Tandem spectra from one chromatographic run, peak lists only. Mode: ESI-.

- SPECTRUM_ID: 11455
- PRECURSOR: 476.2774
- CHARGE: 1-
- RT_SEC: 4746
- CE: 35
MZ,norm. int.
279.2581,999
$$$$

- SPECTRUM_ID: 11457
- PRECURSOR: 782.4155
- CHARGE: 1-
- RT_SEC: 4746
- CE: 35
MZ,norm. int.
652.8169,999
653.4312,779
459.3350,729
550.3732,534
712.7148,497
662.3638,479
471.5246,333
645.6664,300
397.2012,277
413.9664,245
720.7809,241
452.2960,237
551.4485,233
753.0002,224
506.4643,216
613.0650,206
764.4361,179
509.5732,162
572.6113,146
721.8204,142
738.7266,130
720.0785,123
751.5166,118
694.8817,117
646.5917,111
451.4783,103
736.5170,75
391.2349,68
$$$$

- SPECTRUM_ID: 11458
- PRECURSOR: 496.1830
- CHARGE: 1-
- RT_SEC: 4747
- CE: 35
MZ,norm. int.
175.0140,999
460.1410,820
478.0721,611
313.3243,257
438.7686,256
336.3908,231
437.1543,194
481.3143,181
238.1100,149
343.2639,129
438.1172,121
450.0541,117
400.1656,112
260.1536,86
463.6796,82
355.9866,78
458.2620,72
411.9427,70
342.3976,66
407.3242,66
453.5124,65
377.4599,61
314.1218,59
369.9662,59
432.0618,58
449.3343,56
386.7961,56
393.2267,50
$$$$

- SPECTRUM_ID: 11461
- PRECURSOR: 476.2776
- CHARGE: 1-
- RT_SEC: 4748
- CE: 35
MZ,norm. int.
279.3055,999
214.1613,20
344.0296,13
457.5600,11
272.2262,11
$$$$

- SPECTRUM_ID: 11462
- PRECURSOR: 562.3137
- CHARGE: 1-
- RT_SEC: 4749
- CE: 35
MZ,norm. int.
502.4344,999
269.1204,286
431.1897,59
544.2506,34
516.1663,13
175.1765,12
442.9380,10
$$$$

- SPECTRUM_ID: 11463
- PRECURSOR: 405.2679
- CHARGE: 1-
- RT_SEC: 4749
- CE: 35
MZ,norm. int.
359.2177,999
387.2500,347
341.2845,321
373.2551,170
361.1203,98
209.0755,66
312.3750,60
347.2701,28
313.1756,15
274.1862,15
389.6680,13
355.4332,13
203.2552,12
251.0413,10
$$$$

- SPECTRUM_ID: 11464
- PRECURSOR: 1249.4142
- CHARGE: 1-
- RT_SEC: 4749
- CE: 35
MZ,norm. int.
1111.4329,999
919.3809,625
1110.4222,580
1129.3110,421
937.4237,404
772.1926,201
1084.9399,195
1085.6127,176
991.3650,158
773.3989,111
1057.1791,99
1230.3846,89
969.2777,84
817.0686,76
755.2154,73
1204.6447,69
801.5941,67
620.9686,65
1218.4187,60
814.3215,51
471.2654,51
1109.2328,50
771.3936,45
1040.3485,43
799.0439,41
1093.2098,40
852.5483,36
786.5381,34
$$$$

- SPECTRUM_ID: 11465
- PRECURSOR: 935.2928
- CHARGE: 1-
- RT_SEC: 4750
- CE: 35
MZ,norm. int.
623.3637,999
771.3025,349
815.2750,302
797.1708,213
677.3104,142
787.4225,130
622.5338,128
755.3162,114
553.2112,104
891.3710,75
381.1314,52
571.4187,47
651.2457,46
743.2556,39
503.4330,36
591.7058,35
538.2346,34
459.0577,30
607.4227,29
907.4238,28
917.1116,26
645.2670,25
788.2686,23
487.0806,21
579.3593,21
603.2539,19
660.9743,19
675.6708,19
$$$$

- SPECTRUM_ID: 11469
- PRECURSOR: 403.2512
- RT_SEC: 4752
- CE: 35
MZ,norm. int.
357.1786,999
359.2896,286
385.2039,150
367.3483,51
288.2681,30
371.3933,30
274.2081,27
349.3907,24
234.0182,24
166.1889,23
374.9699,22
376.1104,21
321.1758,20
360.2088,18
354.7460,17
153.0122,16
317.0496,14
327.2723,14
345.1130,14
259.0906,12
256.2247,12
186.9921,11
188.1479,11
373.4505,11
244.1801,11
$$$$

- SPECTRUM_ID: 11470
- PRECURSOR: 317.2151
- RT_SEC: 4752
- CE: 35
MZ,norm. int.
299.2655,999
301.2316,29
$$$$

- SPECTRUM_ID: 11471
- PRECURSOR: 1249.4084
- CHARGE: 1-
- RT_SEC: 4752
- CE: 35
MZ,norm. int.
1111.4801,999
919.2170,573
1110.2225,323
936.7120,315
937.6505,229
780.5869,175
1129.5071,149
1085.5115,134
935.4221,126
1128.8434,103
1083.0587,84
1093.3446,76
990.1115,71
1003.4752,49
1188.7722,47
817.2791,46
1095.1699,44
1137.0857,44
457.0606,41
661.3472,41
1187.7837,38
755.4305,37
591.2018,35
859.5444,34
1231.2941,33
798.8023,33
972.9381,32
786.4401,31
$$$$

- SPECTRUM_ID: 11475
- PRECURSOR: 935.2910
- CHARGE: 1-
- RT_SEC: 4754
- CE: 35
MZ,norm. int.
623.1995,999
815.1772,382
771.4339,310
755.4033,157
797.3417,122
607.4228,91
677.3409,88
459.2102,86
381.2682,80
609.3613,73
801.6417,71
917.4632,71
553.4258,62
579.2678,59
743.3702,55
907.3052,52
787.1210,51
757.2297,46
651.2980,46
571.1859,45
799.4970,38
891.4702,35
605.4444,30
623.8865,28
699.2957,25
513.4230,22
485.2717,22
425.1920,22
$$$$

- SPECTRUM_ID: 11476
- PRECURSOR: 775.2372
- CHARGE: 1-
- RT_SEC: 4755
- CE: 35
MZ,norm. int.
462.3176,999
637.2077,689
463.4377,519
329.1183,398
728.7609,391
729.7836,354
445.4188,341
315.2310,258
757.5267,255
339.2883,220
731.3447,181
654.7237,167
517.1388,166
503.2458,154
756.3526,143
325.1216,126
419.3155,122
434.2115,121
476.9011,117
673.1412,112
461.2303,104
611.5431,97
284.2844,89
655.3695,88
633.1476,74
300.2860,62
621.2377,59
638.3771,57
$$$$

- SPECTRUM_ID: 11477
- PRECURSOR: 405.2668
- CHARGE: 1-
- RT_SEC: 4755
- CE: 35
MZ,norm. int.
359.3224,999
387.3952,249
373.3851,206
361.2326,61
209.2123,29
343.3920,23
355.3249,15
325.1535,14
369.0625,14
276.9869,13
329.2871,11
235.2894,10
192.8220,10
$$$$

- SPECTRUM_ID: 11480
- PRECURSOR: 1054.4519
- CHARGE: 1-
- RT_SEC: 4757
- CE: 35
MZ,norm. int.
796.2749,999
538.1938,394
1036.2748,109
504.2168,108
778.4164,84
752.3639,76
486.3108,66
700.6240,63
1037.4209,58
520.3762,53
953.7675,45
1009.7321,42
505.0108,42
1017.3342,42
992.5769,40
734.0066,35
667.5421,32
546.6461,30
746.5331,27
1008.2903,26
822.1885,24
383.0018,22
1010.6851,21
572.3046,20
801.5432,20
744.2201,20
656.6290,19
452.1744,19
$$$$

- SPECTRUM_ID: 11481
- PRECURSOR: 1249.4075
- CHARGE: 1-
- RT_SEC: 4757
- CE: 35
MZ,norm. int.
1111.3700,999
919.3020,87
1112.4783,80
937.3810,41
1129.3589,40
920.4226,30
1130.1658,24
938.5083,20
1085.5801,15
755.2255,14
991.3175,11
$$$$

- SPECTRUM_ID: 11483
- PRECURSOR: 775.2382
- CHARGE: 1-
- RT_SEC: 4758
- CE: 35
MZ,norm. int.
462.2219,999
637.0528,507
463.3526,329
329.0458,328
343.1553,222
325.2604,213
445.3792,186
583.5946,125
611.2302,102
729.2045,102
593.5295,101
757.7409,87
473.5259,79
444.7426,76
503.1467,74
315.1067,73
251.1916,64
743.4822,62
728.4975,57
699.3065,49
391.2531,49
480.2845,40
401.3491,39
739.4836,38
760.2911,37
312.1242,35
298.9767,32
309.3275,30
$$$$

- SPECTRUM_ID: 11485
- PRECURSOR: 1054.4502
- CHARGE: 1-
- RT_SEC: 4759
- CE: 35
MZ,norm. int.
796.3536,999
538.2515,342
504.3003,108
778.4410,105
486.2252,88
752.3311,82
520.0785,64
744.0000,44
459.8360,30
1010.7506,30
442.2235,29
452.3484,28
762.2900,26
708.3352,24
323.2022,23
973.1377,22
375.2291,20
1026.5740,20
468.3486,17
718.4360,15
391.0926,14
700.4789,13
998.4373,12
298.1574,12
454.3019,12
837.2268,11
470.2319,11
$$$$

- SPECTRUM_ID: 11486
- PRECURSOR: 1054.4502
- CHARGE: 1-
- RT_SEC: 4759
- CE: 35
MZ,norm. int.
796.2609,999
797.3824,784
538.3551,460
504.1482,212
539.3038,191
520.1121,135
485.9998,110
1011.4443,99
752.3558,87
753.6374,86
778.4296,81
697.8403,71
745.3597,68
537.6530,68
779.1547,64
674.4385,55
763.3120,54
505.2206,54
762.2081,45
442.3154,43
341.3304,42
579.3846,40
424.4509,40
1010.6798,39
521.3032,38
671.6749,37
749.3761,35
1032.9758,32
$$$$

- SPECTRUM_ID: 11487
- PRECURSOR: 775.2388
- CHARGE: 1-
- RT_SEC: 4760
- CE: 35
MZ,norm. int.
462.1629,999
445.1505,552
329.1522,387
463.3146,355
315.0605,290
637.0825,287
729.6594,203
434.1403,196
391.0300,147
343.2266,145
503.2503,131
419.3638,71
700.4901,66
325.2524,65
236.1096,65
408.4743,63
533.0318,59
756.7026,58
682.9895,52
654.9952,51
327.3490,44
405.6870,41
674.6387,40
300.2596,40
478.5255,31
563.4537,29
545.8810,29
477.2406,25
$$$$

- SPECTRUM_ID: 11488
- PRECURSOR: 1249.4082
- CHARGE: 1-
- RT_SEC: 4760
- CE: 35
MZ,norm. int.
1111.3372,999
1112.3694,138
919.2445,54
1129.2981,49
937.3910,33
920.3147,30
938.3505,23
1130.3396,21
1085.6825,16
936.7046,13
$$$$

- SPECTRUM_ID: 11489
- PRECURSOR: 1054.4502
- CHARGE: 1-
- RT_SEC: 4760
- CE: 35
MZ,norm. int.
798.2477,999
540.2052,422
797.2936,414
539.2587,254
504.2928,207
990.3228,150
754.5134,149
522.2576,148
538.0992,143
796.3777,117
675.6863,96
753.5350,95
1012.4170,89
720.5150,83
848.4476,72
668.6042,63
639.2505,62
776.4945,61
1038.3735,54
1028.0083,49
669.3981,49
893.3766,49
746.1973,46
779.3113,45
576.2782,44
404.7326,38
1020.3690,32
996.4890,32
$$$$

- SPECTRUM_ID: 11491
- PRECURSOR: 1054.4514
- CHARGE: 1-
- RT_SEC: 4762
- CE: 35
MZ,norm. int.
796.4053,999
538.2710,498
504.2589,127
520.3335,87
752.4138,75
778.4225,69
486.2346,61
734.2816,56
744.3961,54
442.1580,54
1036.6868,52
762.4503,50
700.4981,41
656.6669,41
1010.6049,38
667.4167,31
958.5337,28
1020.6652,20
536.4988,19
502.3351,19
470.1319,18
386.3179,17
997.5027,15
633.2720,14
992.4883,14
1024.4307,13
784.8885,13
703.6406,12
$$$$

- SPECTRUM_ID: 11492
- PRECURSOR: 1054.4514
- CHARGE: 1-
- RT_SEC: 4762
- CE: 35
MZ,norm. int.
796.3027,999
538.2450,518
797.3203,274
539.1958,120
504.3301,103
752.3930,89
778.2826,75
520.2378,73
762.2133,58
486.2751,52
1036.4136,48
779.2816,41
375.2988,39
734.1650,37
940.3608,36
744.4438,32
718.2841,30
417.0801,25
735.4207,24
700.5929,23
1011.1957,23
760.6359,20
763.3817,18
719.3649,16
470.1627,16
505.2308,16
468.1416,15
306.1961,15
$$$$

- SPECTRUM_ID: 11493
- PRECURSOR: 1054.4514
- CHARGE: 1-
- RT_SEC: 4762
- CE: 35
MZ,norm. int.
798.4481,999
797.3717,681
540.2997,473
539.1222,387
796.5470,288
1012.4125,177
754.3757,167
538.2520,167
1038.3628,150
736.4537,117
494.6033,117
780.1138,109
504.1142,92
470.0584,86
746.4947,69
521.1492,64
487.2980,64
680.3822,62
442.1579,57
1011.3918,50
753.3066,49
377.2900,48
505.9856,44
640.5179,44
916.4683,42
521.9692,37
1035.5675,37
927.0406,37
$$$$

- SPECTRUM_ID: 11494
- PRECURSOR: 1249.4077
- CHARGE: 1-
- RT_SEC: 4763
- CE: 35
MZ,norm. int.
1111.3770,999
1112.4985,65
919.2739,36
1129.2209,30
937.2980,29
1130.0198,23
920.3124,20
1085.3419,13
1093.3635,13
938.3678,12
$$$$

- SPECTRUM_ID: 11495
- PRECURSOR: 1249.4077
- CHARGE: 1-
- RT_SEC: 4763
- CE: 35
MZ,norm. int.
1112.3776,999
1111.4636,182
1113.3110,78
1130.3735,43
920.2864,39
938.4474,28
1131.2278,21
939.3378,19
1233.1973,15
937.3483,15
$$$$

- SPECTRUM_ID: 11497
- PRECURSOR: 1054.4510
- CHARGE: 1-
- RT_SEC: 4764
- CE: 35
MZ,norm. int.
796.3464,999
538.2478,653
797.4281,185
504.1912,150
486.2444,112
520.2689,78
752.3869,71
778.3433,60
539.2661,44
762.1091,41
744.3452,40
1010.7515,30
1037.1877,30
753.3785,29
734.4158,29
992.6135,27
375.3582,26
452.4187,23
1036.4364,22
700.2706,21
682.3316,20
726.2051,16
859.9656,15
914.2062,14
607.1901,14
442.2824,13
718.4348,11
1011.6746,11
$$$$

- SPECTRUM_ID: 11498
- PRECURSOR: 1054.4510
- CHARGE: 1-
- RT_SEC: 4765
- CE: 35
MZ,norm. int.
797.4012,999
798.2755,940
538.1056,613
796.3754,560
540.3375,327
504.6870,263
1012.5389,209
539.2276,140
779.2429,120
1037.8057,114
505.3385,108
752.5511,102
1038.5211,83
754.3539,80
926.1888,80
753.4059,75
522.4229,75
692.6952,67
762.5514,61
746.4003,52
333.4004,50
1022.4663,48
780.5505,44
486.1667,44
409.0623,40
1011.7390,40
506.0684,39
521.3155,38
$$$$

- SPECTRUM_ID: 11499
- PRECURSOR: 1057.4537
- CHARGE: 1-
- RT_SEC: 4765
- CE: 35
MZ,norm. int.
799.1876,999
798.0232,751
540.4629,434
520.1829,187
1013.5378,181
507.0062,145
541.1715,139
755.2736,135
669.4183,122
928.3665,122
539.7472,121
1039.7637,115
807.4596,98
781.2265,85
919.5133,80
487.4032,77
522.0345,76
866.3795,66
1022.6981,53
391.1839,52
521.2798,50
763.4731,48
762.5240,43
485.2711,36
505.1379,36
375.8780,36
675.5142,33
565.3164,31
$$$$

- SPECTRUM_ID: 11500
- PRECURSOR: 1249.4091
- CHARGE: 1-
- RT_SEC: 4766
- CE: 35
MZ,norm. int.
1112.3862,999
1130.2734,161
1113.2834,93
1111.2686,77
938.4609,44
1086.4519,41
919.8463,19
1129.0017,19
966.1442,15
1087.6254,13
1126.4127,12
945.3218,11
1131.1880,11
1207.3042,11
$$$$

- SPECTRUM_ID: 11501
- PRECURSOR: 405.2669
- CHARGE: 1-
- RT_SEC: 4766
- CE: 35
MZ,norm. int.
359.2550,999
373.4098,421
387.3214,166
372.7299,69
355.1330,41
343.3395,23
360.3181,20
361.1690,19
333.2980,12
345.1010,11
240.7527,10
$$$$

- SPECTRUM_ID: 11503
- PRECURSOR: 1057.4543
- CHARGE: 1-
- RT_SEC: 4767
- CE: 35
MZ,norm. int.
798.6304,999
799.5276,610
797.6780,540
540.5562,430
538.7535,403
522.3431,325
988.3387,293
754.2553,268
455.1613,212
755.1537,205
539.4812,192
780.3060,182
919.4550,155
886.9796,150
632.5335,144
1039.5543,139
506.3000,136
1023.6265,136
879.5619,119
487.2951,119
523.2949,118
408.5012,117
720.5046,114
485.8794,110
875.6007,107
417.3878,98
781.1400,92
746.4027,88
$$$$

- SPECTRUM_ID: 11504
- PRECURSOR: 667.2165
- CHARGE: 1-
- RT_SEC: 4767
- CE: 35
MZ,norm. int.
473.2663,999
435.7166,842
505.4194,666
334.2524,566
607.0382,498
502.9172,391
607.8619,373
648.2051,368
604.3279,329
423.2709,286
634.4890,283
563.7209,263
625.9304,228
283.1398,220
521.4728,220
309.2007,213
590.5224,205
270.9505,201
404.6912,146
633.3984,143
193.1735,139
623.5484,121
265.2893,120
383.4696,114
622.4839,77
617.3713,77
631.6277,65
291.1447,65
$$$$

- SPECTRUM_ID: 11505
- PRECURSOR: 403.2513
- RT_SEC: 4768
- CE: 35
MZ,norm. int.
371.2471,999
328.2161,164
357.2544,162
339.3764,112
359.2623,103
385.1870,55
353.0682,22
193.0914,17
251.1623,16
317.2739,15
151.0920,14
343.1599,14
310.2251,13
312.1536,12
387.3985,11
210.2295,10
$$$$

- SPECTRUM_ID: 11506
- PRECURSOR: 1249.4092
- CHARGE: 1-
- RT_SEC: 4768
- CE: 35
MZ,norm. int.
1112.3728,999
1111.3517,192
1130.3167,178
938.3984,127
1086.5231,88
625.3081,76
1131.2646,71
1113.4106,67
1129.5543,56
626.2174,54
937.2107,48
939.4377,39
920.3071,38
948.4646,23
966.4468,23
774.2949,22
1085.2802,22
919.5231,18
664.3344,16
1087.5894,12
953.3998,12
801.6219,12
$$$$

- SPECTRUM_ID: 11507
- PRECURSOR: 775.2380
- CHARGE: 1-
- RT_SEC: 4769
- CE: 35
MZ,norm. int.
463.2362,999
503.2512,849
729.7042,650
504.1514,616
730.7283,476
462.2569,472
656.1568,393
420.3767,384
464.3087,363
313.1376,339
435.1774,300
583.1446,282
475.1353,271
446.1586,254
391.1606,251
655.2289,219
343.1505,198
715.6753,167
330.2539,156
749.1153,152
325.3054,142
476.0936,142
558.4869,102
316.2746,96
483.2157,85
621.1624,82
624.2477,82
638.2308,82
$$$$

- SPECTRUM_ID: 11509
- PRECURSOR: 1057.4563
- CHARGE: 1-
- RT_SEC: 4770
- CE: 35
MZ,norm. int.
798.2800,999
799.2802,492
540.2411,383
797.5380,325
522.2723,136
539.2469,135
488.0309,92
1054.8977,89
588.8035,83
1013.6360,78
796.4471,77
1039.6256,75
600.3120,72
541.4357,70
959.6409,65
375.3114,64
520.4062,64
489.3778,56
755.3889,56
762.6100,54
781.7304,50
1038.5222,48
966.4648,48
754.5677,48
928.2031,45
505.3475,41
465.5240,35
919.4298,30
$$$$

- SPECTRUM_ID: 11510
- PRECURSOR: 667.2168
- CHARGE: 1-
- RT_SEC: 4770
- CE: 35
MZ,norm. int.
473.3945,999
546.5424,463
193.0614,403
623.1263,398
479.4881,343
528.5020,317
319.3449,304
289.9392,300
566.6117,298
649.5767,279
382.2152,233
502.1175,212
477.3998,186
547.2810,157
524.7444,139
505.4272,132
586.5475,127
623.8558,126
621.7429,121
521.1707,104
627.1752,103
620.8563,101
648.7156,93
216.9036,75
471.5480,71
419.0533,67
363.3624,63
537.2012,63
$$$$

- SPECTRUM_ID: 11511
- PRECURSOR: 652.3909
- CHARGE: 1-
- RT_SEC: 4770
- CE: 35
MZ,norm. int.
606.4142,999
612.2553,290
608.4881,212
634.4343,193
616.9649,157
568.3184,95
588.7089,91
498.2194,83
213.0969,66
319.1910,61
584.3113,39
368.2045,39
398.1088,38
579.3934,36
312.2427,34
621.7726,33
441.8279,32
488.3190,32
456.2131,32
574.7402,31
531.9020,31
401.3395,30
621.1370,29
559.8931,27
339.3953,25
625.9564,23
539.4697,14
$$$$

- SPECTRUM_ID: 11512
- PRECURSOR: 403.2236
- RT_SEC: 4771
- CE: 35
MZ,norm. int.
371.3226,999
357.2804,131
328.2372,89
339.2297,81
385.1448,55
359.3423,44
353.1702,26
150.9819,21
387.3143,17
343.1768,16
$$$$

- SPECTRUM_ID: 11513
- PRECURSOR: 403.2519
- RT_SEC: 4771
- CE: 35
MZ,norm. int.
371.2719,999
357.3342,148
328.3710,106
339.3942,92
359.3993,39
385.2742,34
353.2740,16
151.0089,11
$$$$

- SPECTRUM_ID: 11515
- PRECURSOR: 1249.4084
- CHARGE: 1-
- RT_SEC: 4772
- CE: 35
MZ,norm. int.
1129.3904,999
937.3634,853
625.3079,548
1111.2094,473
1085.3245,278
1128.7292,133
947.1938,103
817.2292,98
1057.3441,84
991.2815,84
799.1782,77
965.1646,75
503.1646,55
773.2502,54
745.5228,37
743.2979,34
963.2743,30
1100.3882,30
679.2171,23
1009.3043,22
1097.4084,21
1180.0239,20
461.2565,20
1101.4222,19
795.6078,19
782.5869,19
787.2901,18
1081.3396,17
$$$$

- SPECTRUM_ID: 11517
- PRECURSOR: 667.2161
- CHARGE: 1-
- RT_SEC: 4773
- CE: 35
MZ,norm. int.
591.9307,999
472.9337,753
649.3091,415
637.5507,361
505.0997,339
544.5991,338
193.1200,335
533.4133,313
494.3471,293
608.9963,275
599.1138,227
325.2930,219
630.4954,214
625.3987,208
542.3470,176
652.7986,174
586.4191,147
359.4012,146
537.4758,139
555.7216,135
644.7842,133
311.3708,133
575.3957,129
583.1382,118
559.4285,114
623.3974,113
547.4003,112
620.5599,111
$$$$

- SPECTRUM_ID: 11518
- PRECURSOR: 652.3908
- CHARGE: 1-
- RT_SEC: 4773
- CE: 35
MZ,norm. int.
606.4562,999
608.4743,311
616.4871,219
241.2383,214
556.6326,159
529.2131,131
473.0195,115
328.7866,92
634.2048,86
576.8348,82
357.0877,71
444.4361,61
500.3245,60
563.6354,50
213.0684,36
440.4037,24
$$$$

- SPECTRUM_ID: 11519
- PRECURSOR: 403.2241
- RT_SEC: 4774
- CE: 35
MZ,norm. int.
371.2666,999
328.2751,122
357.2051,113
385.3795,36
359.2424,35
151.1363,31
193.0897,14
338.7583,10
$$$$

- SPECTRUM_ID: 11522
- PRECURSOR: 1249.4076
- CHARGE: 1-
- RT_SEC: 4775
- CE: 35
MZ,norm. int.
1129.2458,999
937.2797,691
1111.3326,380
1085.4001,338
625.3650,315
991.1575,99
503.3205,90
817.3572,79
965.4293,55
1110.3435,48
1057.3290,45
947.4119,43
919.5225,38
799.2549,36
1205.2019,34
816.7051,33
773.3016,32
745.5146,30
973.6292,29
1097.9258,25
1082.9663,24
964.6534,22
729.2184,21
893.5544,17
487.3814,16
461.3950,16
1128.2605,14
1129.8552,13
$$$$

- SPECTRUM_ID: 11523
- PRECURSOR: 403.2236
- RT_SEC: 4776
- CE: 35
MZ,norm. int.
371.2560,999
328.2744,139
357.2091,114
339.3439,65
385.2755,41
359.1959,35
353.3267,24
317.3321,13
151.0760,11
$$$$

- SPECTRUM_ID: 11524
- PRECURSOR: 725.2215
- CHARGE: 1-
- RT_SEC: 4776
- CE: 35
MZ,norm. int.
531.3040,999
517.2427,70
549.2148,60
447.2233,35
487.4391,23
553.3557,21
369.0892,20
674.5636,20
255.2740,18
391.3714,16
681.7462,11
706.5499,11
$$$$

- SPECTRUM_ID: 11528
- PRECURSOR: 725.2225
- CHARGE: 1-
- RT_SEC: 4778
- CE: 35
MZ,norm. int.
531.3527,999
517.3274,65
549.3597,44
553.4185,28
487.1953,21
369.0334,17
255.2278,15
447.1923,12
707.3566,11
355.1581,10
391.2767,10
$$$$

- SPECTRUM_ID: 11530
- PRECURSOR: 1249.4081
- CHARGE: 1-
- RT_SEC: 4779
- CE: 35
MZ,norm. int.
1129.2905,999
937.2904,617
625.2618,398
1085.2866,367
1111.3252,327
817.3103,118
965.3210,118
991.2305,114
503.0562,75
947.2416,68
1110.3673,65
799.2864,58
773.3573,48
1057.4945,40
475.3220,33
919.3274,30
827.3492,27
921.0991,25
963.3732,22
893.2404,22
744.6158,21
903.1768,21
591.2772,20
607.1625,15
973.3850,14
771.2405,14
691.6579,13
1067.1025,13
$$$$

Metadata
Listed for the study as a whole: Petroselinum crispum, blank sample
Mass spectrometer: LTQ-FT (Thermo Fisher Scientific)
Sample: treatment: cultivation shelf grown; cultivar: Paramount; tissue: root; organism: Petroselinum crispum
Study: LC-MS analysis of parsley
